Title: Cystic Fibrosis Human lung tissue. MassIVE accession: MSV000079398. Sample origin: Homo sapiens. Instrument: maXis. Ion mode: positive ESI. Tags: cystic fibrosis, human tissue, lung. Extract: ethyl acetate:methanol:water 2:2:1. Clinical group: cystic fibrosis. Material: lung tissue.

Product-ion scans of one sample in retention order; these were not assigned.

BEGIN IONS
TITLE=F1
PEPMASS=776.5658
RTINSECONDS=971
146.9809 262
184.0719 999
185.0739 112
571.4764 144
728.5175 154
754.5348 216
755.5247 122
772.5264 86
773.5418 83
776.5629 135
END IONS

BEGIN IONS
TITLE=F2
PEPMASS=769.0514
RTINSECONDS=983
146.9816 218
184.0723 999
185.0717 72
571.4716 79
627.5290 119
732.5540 106
754.5347 265
755.5386 84
758.5735 80
766.5691 79
END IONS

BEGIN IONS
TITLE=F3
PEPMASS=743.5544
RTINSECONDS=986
146.9810 174
184.0726 999
185.0753 61
549.4796 47
571.4693 75
572.4816 50
695.4603 48
728.5288 97
732.5535 240
733.5589 116
END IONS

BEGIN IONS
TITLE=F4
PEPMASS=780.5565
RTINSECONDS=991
146.9823 321
184.0739 999
575.5063 65
597.4867 52
780.5574 561
END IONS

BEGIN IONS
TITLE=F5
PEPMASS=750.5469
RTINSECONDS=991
146.9818 457
184.0740 999
387.2901 139
549.4900 395
571.4749 219
606.5541 119
611.5425 153
695.4707 137
748.5939 248
750.5521 222
END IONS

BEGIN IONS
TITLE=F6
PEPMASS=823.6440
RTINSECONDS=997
146.9817 171
184.0726 999
185.0760 134
571.4684 90
597.4957 92
754.4240 87
754.5422 233
755.5311 132
820.6066 102
823.6524 152
END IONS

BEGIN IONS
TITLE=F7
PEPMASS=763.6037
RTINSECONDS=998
125.0009 41
184.0735 999
185.0764 148
186.0766 42
759.5762 169
760.5805 166
761.5841 74
END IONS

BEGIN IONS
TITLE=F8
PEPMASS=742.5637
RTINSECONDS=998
146.9827 217
184.0732 999
185.0745 78
265.2507 65
601.5195 138
605.5467 182
725.5459 68
732.5569 186
733.5534 66
742.5675 178
END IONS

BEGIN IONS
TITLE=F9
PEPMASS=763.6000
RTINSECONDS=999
184.0730 999
185.0748 146
759.5709 206
760.5746 157
761.5804 63
END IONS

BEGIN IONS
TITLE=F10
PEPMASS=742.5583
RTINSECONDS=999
125.0038 62
146.9802 264
184.0724 999
549.4860 73
605.5458 155
706.5448 125
727.5630 64
728.5189 148
732.5548 181
740.5572 75
END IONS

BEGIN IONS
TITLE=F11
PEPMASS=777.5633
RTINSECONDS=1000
95.0873 65
146.9810 999
184.0724 495
389.3022 88
465.2289 77
575.5027 460
576.5046 79
597.4795 306
721.4766 93
767.5728 64
END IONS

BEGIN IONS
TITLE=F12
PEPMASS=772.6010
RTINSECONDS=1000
146.9814 253
184.0725 999
185.0756 100
597.4776 49
598.4780 43
732.5537 53
754.5275 69
758.5634 237
759.5691 149
770.6106 64
END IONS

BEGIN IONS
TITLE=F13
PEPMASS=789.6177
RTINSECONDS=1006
184.0737 999
185.0763 82
605.5513 41
785.5900 60
786.6003 147
787.6039 112
789.6201 86
END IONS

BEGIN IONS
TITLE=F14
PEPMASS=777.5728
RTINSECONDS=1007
146.9819 999
184.0722 473
392.2886 67
465.2338 72
575.5035 328
576.5031 105
597.4863 305
598.4984 125
721.4810 84
754.5318 83
END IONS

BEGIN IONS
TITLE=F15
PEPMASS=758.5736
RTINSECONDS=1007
125.0011 79
184.0746 999
185.0763 127
758.5740 726
END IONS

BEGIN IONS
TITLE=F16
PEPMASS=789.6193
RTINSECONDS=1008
184.0734 999
185.0747 79
785.5881 60
786.5977 148
787.6065 98
789.6204 93
END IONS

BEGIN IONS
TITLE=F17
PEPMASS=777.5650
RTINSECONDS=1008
146.9819 999
184.0724 634
441.2322 75
465.2359 103
575.5017 417
576.5033 127
597.4866 344
598.4896 178
721.4835 217
759.5608 93
END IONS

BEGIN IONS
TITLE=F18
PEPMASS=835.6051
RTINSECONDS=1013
184.0734 999
185.0737 64
207.9984 88
341.3111 88
651.5894 87
654.5545 67
747.4965 72
771.5071 66
780.5400 63
835.6073 265
END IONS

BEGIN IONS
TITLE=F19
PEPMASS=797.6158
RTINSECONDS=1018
146.9806 123
184.0728 999
185.0739 108
605.5491 107
780.5531 152
781.5569 82
784.5757 97
785.5905 78
794.5886 126
797.6233 153
END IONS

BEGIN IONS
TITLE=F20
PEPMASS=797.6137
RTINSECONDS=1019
146.9819 155
184.0727 999
185.0772 72
605.5502 81
780.5512 165
781.5445 78
784.5850 71
793.5878 71
794.5927 74
797.6150 60
END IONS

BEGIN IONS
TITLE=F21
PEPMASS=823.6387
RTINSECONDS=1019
146.9807 200
184.0730 999
198.9715 128
549.4913 126
571.4690 90
754.5369 185
780.5580 94
820.6160 113
821.5281 104
823.6322 144
END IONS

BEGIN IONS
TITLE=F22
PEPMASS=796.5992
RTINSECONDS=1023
146.9818 194
184.0725 999
185.0740 113
605.5439 106
780.5486 241
781.5540 100
792.5860 122
793.5884 149
794.5931 116
796.5941 111
END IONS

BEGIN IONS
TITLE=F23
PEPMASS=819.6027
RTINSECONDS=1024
146.9820 150
184.0723 999
185.0745 95
549.4834 102
754.5353 114
758.5633 141
781.5468 101
806.5678 137
816.5822 98
819.6105 248
END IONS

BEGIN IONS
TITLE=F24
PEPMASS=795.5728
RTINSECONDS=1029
146.9809 69
184.0734 999
185.0730 125
605.5564 58
606.5554 64
653.5557 44
780.5571 71
781.5526 45
792.5889 227
793.5895 141
END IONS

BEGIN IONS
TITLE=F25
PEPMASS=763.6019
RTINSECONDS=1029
184.0727 999
185.0746 134
186.0748 63
759.5693 135
760.5784 159
761.5830 72
END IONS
